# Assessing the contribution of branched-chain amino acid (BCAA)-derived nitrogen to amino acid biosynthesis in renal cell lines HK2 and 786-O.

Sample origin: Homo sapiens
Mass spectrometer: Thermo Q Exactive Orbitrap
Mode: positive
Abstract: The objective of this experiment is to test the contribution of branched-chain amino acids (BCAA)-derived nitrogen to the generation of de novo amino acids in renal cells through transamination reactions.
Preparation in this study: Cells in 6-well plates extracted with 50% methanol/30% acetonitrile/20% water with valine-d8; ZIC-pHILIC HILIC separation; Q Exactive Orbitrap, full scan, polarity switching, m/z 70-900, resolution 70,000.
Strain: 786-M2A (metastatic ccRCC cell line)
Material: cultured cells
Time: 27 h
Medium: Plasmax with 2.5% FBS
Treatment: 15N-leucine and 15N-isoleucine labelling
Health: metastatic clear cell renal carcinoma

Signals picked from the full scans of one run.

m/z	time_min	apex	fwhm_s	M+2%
81.044	11.04	1.7e5	24	-
139.050	11.04	1.6e5	19	-
155.106	11.04	1.4e5	10	-
130.159	11.06	5.2e5	142	-
246.155	11.06	3.6e5	18	-
285.118	11.06	3.2e5	13	-
192.032	11.06	2.8e5	11	-
283.164	11.06	1.3e5	8	-
221.138	11.06	1.2e5	16	-
188.128	11.06	1.1e5	10	-
409.171	11.08	8.8e5	11	-
122.081	11.08	2.5e5	77	-
199.990	11.08	1.9e5	15	-
354.284	11.08	1.8e5	33	-
412.112	11.08	1.5e5	9	-
129.065	11.08	1.3e5	27	-
143.081	11.08	1.1e5	16	-
188.211	11.08	1.0e5	5	-
129.077	11.08	9.6e4	34	-
146.027	11.08	8.3e4	11	-
240.170	11.10	1.4e5	11	-
432.067	11.10	1.2e5	11	-
239.982	11.10	1.1e5	14	-
468.388	11.10	1.1e5	16	-
112.070	11.10	8.6e4	40	-
184.096	11.12	2.0e5	9	-
214.006	11.12	1.3e5	15	-
526.429	11.14	1.7e5	111	-
212.080	11.14	1.3e5	8	-
142.116	11.14	1.0e5	18	-
95.060	11.14	9.8e4	35	-
363.186	11.16	1.6e5	8	-
199.144	11.16	1.3e5	8	-
112.087	11.16	9.3e4	10	-
173.092	11.16	8.9e4	15	-
218.149	11.16	8.9e4	14	-
461.137	11.16	8.6e4	16	-
365.104	11.18	7.7e5	21	-
576.191	11.18	4.4e5	18	-
252.048	11.18	2.3e5	44	-
350.325	11.18	1.1e5	11	-
150.037	11.18	1.1e5	28	-
218.110	11.18	9.9e4	30	-
153.090	11.18	9.1e4	11	-
131.118	11.18	8.5e4	33	-
251.054	11.21	2.0e5	40	-
134.081	11.21	1.6e5	14	-
345.104	11.21	1.5e5	11	-
253.999	11.21	1.1e5	19	-
263.049	11.23	2.0e5	20	-
184.092	11.23	1.7e5	16	-
145.097	11.23	1.4e5	21	-
234.088	11.23	1.3e5	11	-
256.058	11.23	1.2e5	4	-
201.159	11.23	1.1e5	37	-
389.110	11.23	9.1e4	11	-
496.419	11.23	9.1e4	29	-
124.999	11.25	3.3e5	30	-
232.040	11.25	2.3e5	29	-
212.081	11.25	1.3e5	11	-
447.159	11.25	1.0e5	24	-
344.227	11.25	9.9e4	28	-
141.050	11.25	8.9e4	27	-
88.075	11.27	7.6e5	16	-
156.042	11.27	7.3e5	23	-
185.070	11.27	5.2e5	29	-
228.037	11.27	2.4e5	19	-
340.027	11.27	1.8e5	21	-
568.183	11.27	1.6e5	19	-
268.029	11.27	1.3e5	11	-
125.090	11.27	1.3e5	42	-
212.032	11.27	1.1e5	9	-
495.119	11.27	1.0e5	10	-
141.091	11.27	1.0e5	8	-
276.106	11.27	9.4e4	19	-
556.440	11.27	8.7e4	19	-
111.044	11.27	8.4e4	20	-
417.142	11.29	4.8e5	14	-
284.032	11.29	4.0e5	25	-
395.160	11.29	2.6e5	19	-
222.029	11.29	2.2e5	20	-
198.185	11.29	1.6e5	167	-
271.103	11.29	1.4e5	11	-
358.121	11.29	1.3e5	8	-
204.086	11.29	1.2e5	11	-
139.111	11.29	1.0e5	11	-
231.097	11.31	5.4e5	13	-
184.059	11.31	2.1e5	21	-
400.243	11.31	1.8e5	82	-
336.139	11.31	1.7e5	10	-
184.089	11.31	1.5e5	23	-
276.166	11.31	1.3e5	9	-
311.199	11.31	1.0e5	16	-
334.001	11.31	9.3e4	16	-
184.098	11.33	6.0e5	11	-
184.084	11.33	4.0e5	26	-
184.045	11.33	3.3e5	16	-
184.140	11.33	2.5e5	20	-
446.167	11.33	1.8e5	23	-
380.336	11.33	1.5e5	35	-
